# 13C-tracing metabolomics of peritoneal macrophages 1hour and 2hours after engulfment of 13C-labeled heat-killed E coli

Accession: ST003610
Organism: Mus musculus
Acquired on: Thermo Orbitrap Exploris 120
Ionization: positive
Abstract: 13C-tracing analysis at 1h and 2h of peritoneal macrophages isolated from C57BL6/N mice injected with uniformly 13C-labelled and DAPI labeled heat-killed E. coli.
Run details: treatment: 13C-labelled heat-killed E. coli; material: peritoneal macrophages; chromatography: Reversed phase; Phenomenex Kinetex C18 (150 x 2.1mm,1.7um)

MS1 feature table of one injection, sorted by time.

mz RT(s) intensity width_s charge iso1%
189.148 107 6.6e5 2 - -
176.143 107 4.0e5 2 - -
547.781 107 3.4e5 1 2 54
201.008 107 2.2e5 6 - -
253.141 107 1.9e5 2 - -
215.125 107 1.8e5 2 - -
158.003 107 1.8e5 5 - -
764.417 107 1.4e5 1 - -
782.702 107 1.4e5 2 - -
73.532 107 1.3e5 6 - -
171.993 107 9.9e4 5 - -
293.098 107 9.6e4 2 - -
153.127 107 9.1e4 1 - -
158.961 107 6.7e5 5 - -
211.130 107 5.7e5 2 - -
459.257 107 3.0e5 2 - -
199.988 107 2.1e5 6 - -
260.186 107 1.6e5 2 - -
847.845 107 1.5e5 2 - -
100.011 107 1.4e5 12 - -
203.085 107 1.3e5 8 - -
176.972 107 1.2e5 5 - -
91.028 107 8.6e4 3 - -
110.522 107 4.7e5 2 - -
239.175 107 2.7e5 2 - -
141.114 107 2.3e5 8 - -
113.096 107 1.9e5 1 - -
90.008 107 1.7e5 4 - -
112.519 107 1.2e5 5 - -
403.233 108 6.2e5 16 1 22
346.009 108 3.1e5 16 - -
99.531 108 2.1e5 7 - -
343.212 108 1.8e5 15 - -
77.999 108 1.6e5 11 - -
255.157 108 1.5e5 3 - -
200.972 108 1.4e5 22 - -
126.972 108 1.3e5 9 - -
169.977 108 1.1e5 6 - -
437.275 108 9.3e4 2 - -
82.537 108 4.3e5 8 - -
97.515 108 3.7e5 11 - -
363.238 108 3.2e5 3 - -
181.996 108 1.2e5 8 - -
847.928 108 9.2e4 4 - -
172.977 108 8.4e4 7 - -
99.014 108 3.7e5 1 - -
100.076 108 2.2e5 9 - -
171.149 108 2.1e5 33 - -
167.013 108 1.7e5 7 - -
154.967 108 1.0e5 8 - -
111.969 108 9.0e4 7 - -
141.959 109 5.6e5 10 - -
125.986 109 2.1e5 4 - -
167.999 109 1.6e5 8 - -
202.159 109 1.4e5 4 - -
68.993 109 1.2e5 11 - -
108.518 109 1.1e5 6 - -
125.964 109 7.4e4 6 - -
385.220 109 3.5e5 3 - -
118.086 109 2.2e5 34 - -
345.227 109 1.8e5 2 - -
169.122 109 1.7e5 3 - -
214.141 109 1.7e5 2 - -
218.211 109 1.2e5 1 - -
85.084 109 9.4e4 4 - -
291.195 109 8.9e4 1 - -
90.008 109 2.0e5 1 - -
257.168 109 1.3e5 3 - -
170.096 109 1.3e5 87 - -
169.086 109 7.2e4 3 - -
183.102 109 6.5e4 2 - -
131.974 109 2.6e5 9 - -
178.991 109 2.1e5 12 - -
112.520 109 1.7e5 2 - -
120.026 109 8.2e4 11 - -
155.107 109 8.1e4 4 - -
119.536 109 6.5e4 5 - -
185.154 110 1.5e5 3 - -
172.133 110 1.1e5 1 - -
241.180 110 8.1e4 5 - -
157.988 110 5.9e4 8 - -
116.107 110 4.2e4 3 - -
172.956 110 4.3e5 10 - -
159.969 110 2.0e5 9 - -
353.117 110 1.4e5 2 - -
174.953 110 1.3e5 10 - -
235.094 110 1.2e5 4 - -
116.524 110 1.1e5 7 - -
194.115 110 1.0e5 2 - -
180.990 110 7.7e4 11 - -
167.107 110 5.9e4 9 - -
229.137 110 4.4e4 1 - -
195.993 110 3.4e5 13 - -
88.509 110 2.0e5 12 - -
419.264 110 7.8e4 2 - -
269.172 110 5.5e4 5 - -
223.180 110 2.0e5 5 - -
100.014 110 9.4e4 10 - -
87.004 110 7.3e4 6 - -
281.172 110 6.5e4 4 - -
259.190 110 4.3e4 3 - -
99.014 111 3.4e5 7 - -
118.528 111 2.5e5 12 - -
273.167 111 1.6e5 2 - -
251.185 111 1.0e5 2 - -
166.991 111 6.1e4 8 - -
101.012 111 4.3e4 5 - -
115.076 111 3.2e5 2 - -
90.009 111 1.9e5 7 - -
137.133 111 1.5e5 2 - -
448.291 111 7.2e4 9 - -
321.069 111 5.5e4 5 - -
464.322 111 5.0e4 2 - -
247.468 111 4.2e4 2 - -
329.159 111 7.4e4 14 - -
198.149 111 5.9e4 1 - -
285.131 111 5.0e4 2 - -
209.201 111 5.0e4 4 - -
201.185 111 4.7e4 2 - -
184.485 111 1.3e5 13 - -
271.115 111 5.5e4 3 - -
131.930 111 5.4e4 6 - -
109.524 111 5.1e4 8 - -
125.096 111 4.1e4 10 - -
109.023 112 5.1e5 11 - -
94.045 112 4.8e5 11 - -
156.991 112 4.8e5 12 - -
441.246 112 4.7e5 4 1 23
217.180 112 2.1e5 4 - -
122.547 112 1.6e5 9 - -
98.014 112 1.6e5 12 - -
401.253 112 1.5e5 2 - -
152.995 112 9.9e4 8 - -
445.277 112 9.7e4 2 - -
405.285 112 6.9e4 2 - -
269.136 112 6.2e4 4 - -
184.115 112 4.9e4 3 - -
213.983 112 4.8e4 9 - -
223.169 112 4.0e4 10 - -
110.522 112 7.7e5 11 - -
100.510 112 5.9e5 16 - -
502.293 112 1.8e5 6 1 23
353.232 112 1.8e5 2 1 23
165.983 112 1.1e5 11 - -
423.295 112 8.9e4 2 - -
202.126 112 6.4e4 6 - -
339.141 112 5.9e4 2 - -
433.735 112 4.3e4 6 - -
199.169 112 4.5e5 3 1 13
188.201 112 2.4e5 2 - -
239.162 112 2.2e5 2 1 12
303.058 112 1.6e5 11 - -
291.196 112 1.4e5 2 - -
128.107 112 7.1e4 4 - -
309.206 112 7.0e4 5 - -
790.558 112 6.2e4 12 - -
114.074 113 7.0e5 8 - -
246.243 113 3.6e5 2 1 15
130.533 113 2.5e5 9 - -
187.133 113 8.1e4 2 - -
133.975 113 6.2e4 9 - -
297.055 113 5.3e4 1 - -
114.558 113 5.0e4 3 - -
91.008 113 4.3e4 6 - -
287.889 113 4.0e4 3 - -
115.964 113 3.6e5 12 - -
345.227 113 3.0e5 3 1 23
117.960 113 1.6e5 12 - -
119.528 113 7.0e4 8 - -
267.157 113 4.0e4 3 - -
252.973 113 5.3e4 9 - -
283.188 113 5.1e4 5 - -
176.954 113 4.6e4 10 - -
111.519 113 2.6e5 13 - -
127.112 113 2.0e5 2 - -
145.122 113 1.0e5 2 - -
89.008 113 9.6e4 19 - -
107.071 113 8.9e4 2 - -
155.994 113 7.3e4 6 - -
309.227 113 7.2e4 2 - -
552.330 113 4.4e4 1 - -
142.123 113 4.4e4 2 - -
163.133 114 4.9e5 2 1 9
109.101 114 4.4e5 2 1 9
230.175 114 6.3e4 2 - -
331.209 114 6.2e4 2 - -
131.022 114 4.4e4 6 - -
111.522 114 6.8e5 12 - -
109.522 114 2.6e5 18 - -
119.014 114 2.1e5 14 - -
174.957 114 1.9e5 10 - -
207.186 114 7.1e4 6 - -
221.190 114 5.6e4 4 - -
360.274 114 4.4e4 2 - -
347.013 114 3.9e4 5 - -
158.986 114 2.0e5 11 - -
141.983 114 1.6e5 13 - -
110.519 114 1.2e5 11 - -
114.017 114 1.1e5 12 - -
207.159 114 1.1e5 2 - -
331.248 114 9.2e4 3 - -
279.019 114 8.1e4 2 - -
212.164 114 7.5e4 2 - -
140.996 114 7.3e4 12 - -
215.983 114 5.2e4 7 - -
90.507 114 7.9e5 13 - -
367.209 114 6.1e5 2 1 22
112.520 114 2.6e5 11 - -
349.258 114 1.9e5 3 1 20
132.035 114 1.1e5 9 - -
229.141 114 1.1e5 3 - -
390.285 114 8.6e4 2 - -
411.304 114 7.0e4 6 - -
183.138 114 6.8e4 6 - -
184.002 114 6.2e4 9 - -
176.952 114 5.7e4 9 - -
243.195 114 4.4e4 8 - -
113.017 115 5.1e5 11 - -
327.217 115 4.2e5 2 1 19
186.981 115 2.6e5 15 - -
371.240 115 1.2e5 3 - -
283.263 115 1.0e5 20 - -
482.361 115 7.1e4 11 - -
251.161 115 5.5e4 2 - -
310.162 115 4.6e4 8 - -
268.063 115 4.4e4 2 - -
511.303 115 3.9e4 8 - -
353.146 115 6.7e4 1 - -
233.078 115 6.2e4 2 - -
183.078 115 5.7e4 1 - -
182.962 115 5.5e4 19 - -
197.117 115 5.3e4 8 - -
121.023 115 4.8e4 8 - -
113.519 115 4.4e4 7 - -
153.127 115 4.2e4 10 - -
133.033 115 4.1e4 5 - -
223.130 115 3.9e4 5 - -
91.505 115 2.7e5 13 - -
219.195 115 8.1e4 2 - -
101.509 115 8.0e4 8 - -
525.375 116 2.3e5 11 - -
130.522 116 2.0e5 14 - -
335.106 116 1.6e5 2 - -
213.185 116 1.3e5 4 - -
160.043 116 7.0e4 2 - -
200.164 116 6.2e4 2 - -
176.071 116 5.0e4 2 - -
480.332 116 4.5e4 1 - -
222.146 116 4.3e4 1 - -
143.959 116 5.1e4 13 - -
205.017 116 4.7e4 16 - -
357.088 116 4.7e4 2 - -
200.237 116 1.1e5 2 - -
133.033 116 5.3e4 3 - -
184.986 116 7.3e5 15 1 6
226.180 116 4.1e5 2 1 14
244.191 116 3.7e5 2 1 15
266.173 116 1.8e5 2 - -
271.274 116 1.2e5 2 - -
165.991 116 9.3e4 9 - -
295.152 116 8.2e4 3 - -
133.530 116 6.8e4 6 - -
534.283 116 6.0e4 2 - -
423.236 116 5.6e4 4 - -
383.204 116 5.5e4 9 - -
385.183 116 4.7e4 3 - -
229.216 116 4.5e4 1 - -
135.081 116 4.4e4 3 - -
389.251 116 4.2e4 1 - -
139.988 117 4.1e5 12 - -
132.531 117 3.8e5 13 - -
175.169 117 1.2e5 2 - -
290.269 117 1.1e5 2 - -
367.173 117 8.3e4 2 - -
301.285 117 6.3e4 2 - -
181.122 117 4.6e4 17 - -
188.978 117 4.2e4 12 - -
318.300 117 4.2e4 1 - -
405.285 117 8.8e5 2 1 22
369.264 117 1.7e5 2 1 29
157.159 117 6.7e4 2 - -
316.285 117 3.9e4 1 - -
422.311 117 4.8e5 2 1 20
450.343 117 2.6e5 2 - -
429.273 117 1.8e5 2 - -
285.290 117 8.4e4 2 - -
230.106 117 8.3e4 2 - -
251.619 117 6.2e4 2 - -
250.619 117 5.3e4 2 - -
115.076 117 5.1e4 8 - -
207.018 117 2.4e5 13 - -
272.258 117 1.0e5 2 - -
365.193 117 6.3e4 10 - -
326.317 117 5.8e4 2 - -
311.221 117 5.2e4 11 - -
526.378 117 5.1e4 11 - -
131.534 118 9.5e5 12 - -
524.371 118 8.2e5 11 - -
245.211 118 1.8e5 4 1 20
399.764 118 1.6e5 14 - -
186.222 118 1.0e5 2 - -
211.169 118 8.1e4 7 - -
401.761 118 6.9e4 8 - -
388.306 118 6.5e4 2 - -
339.289 118 5.0e4 15 - -
288.253 118 4.5e4 1 - -
293.211 118 4.5e4 11 - -
544.346 118 4.4e4 1 - -
267.193 118 1.1e5 4 - -
526.314 118 1.0e5 13 - -
508.376 118 9.4e4 10 - -
367.991 118 6.6e4 15 - -
413.178 118 4.3e4 1 - -
277.141 118 4.1e4 2 - -
227.201 118 3.5e5 3 1 14
288.290 118 7.4e4 2 - -
344.280 118 6.5e4 1 - -
365.278 119 2.4e5 2 1 19
216.141 119 2.4e5 9 - -
215.164 119 1.1e5 2 - -
429.218 119 1.0e5 1 - -
249.221 119 4.7e4 5 - -
237.146 119 4.7e4 5 - -
402.263 119 4.4e4 5 - -
343.295 119 6.0e5 2 1 19
214.180 119 1.7e5 2 - -
298.274 119 1.6e5 2 - -
546.353 119 1.2e5 9 - -
244.264 119 9.8e4 3 - -
400.265 119 8.2e4 8 - -
316.285 119 4.3e4 1 - -
186.131 119 1.9e5 9 - -
197.154 119 1.0e5 7 - -
227.164 119 8.3e4 4 - -
99.081 119 6.9e4 3 - -
280.264 119 5.5e4 2 - -
179.143 119 5.3e4 5 - -
230.248 119 3.8e5 2 1 17
400.764 119 1.6e5 10 - -
236.162 119 1.1e5 2 - -
246.152 119 8.1e4 3 - -
410.239 119 4.5e4 1 - -
442.337 119 3.9e4 2 - -
163.112 120 4.4e5 2 1 11
420.764 120 7.7e4 12 2 43
415.194 120 5.7e4 4 - -
904.592 120 4.7e4 11 - -
277.128 120 1.9e5 1 - -
369.225 120 8.5e4 10 - -
235.114 120 8.4e4 2 - -
311.146 120 5.4e4 6 - -
547.357 120 5.4e4 6 - -
393.298 120 4.3e4 9 - -
346.259 120 4.2e4 12 - -
339.178 120 3.9e4 2 - -
299.110 120 4.6e5 2 1 12
425.215 120 2.1e5 20 1 21
375.212 120 1.9e5 2 1 18
277.216 120 1.4e5 2 1 21
213.600 120 1.4e5 2 - -
214.601 120 1.3e5 2 - -
348.274 120 1.1e5 2 - -
99.014 120 8.3e4 9 - -
428.194 120 8.1e4 2 - -
369.204 120 8.1e4 1 - -
195.138 120 7.5e4 4 - -
411.189 120 7.1e4 2 - -
887.565 120 6.7e4 11 1 58
683.471 120 6.5e4 1 - -
234.114 120 6.3e4 2 - -
426.171 120 5.5e4 2 - -
426.194 120 5.2e4 2 - -
371.316 120 4.4e4 11 - -
341.251 120 4.2e4 10 - -
364.269 120 4.1e4 10 - -
369.263 120 1.4e5 2 - -
376.306 120 1.4e5 2 - -
322.186 120 1.3e5 2 - -
789.547 120 1.3e5 21 - -
327.141 120 1.1e5 2 - -
762.528 120 1.1e5 18 - -
185.117 120 9.8e4 1 - -
401.266 120 9.7e4 9 - -
350.217 120 7.8e4 1 - -
627.535 120 7.6e4 13 1 53
241.216 120 7.2e4 5 - -
343.267 120 6.5e4 15 - -
324.301 120 6.1e4 2 - -
235.130 120 5.8e4 3 - -
349.199 120 5.4e4 6 - -
385.167 120 5.0e4 2 - -
230.106 120 5.0e4 1 - -
357.239 120 4.6e4 4 - -
271.227 120 4.0e4 13 - -
450.343 121 3.0e5 2 1 25
443.241 121 1.3e5 2 1 27
838.560 121 1.1e5 29 - -
155.143 121 1.1e5 7 - -
318.300 121 6.6e4 2 - -
544.347 121 4.8e4 2 - -
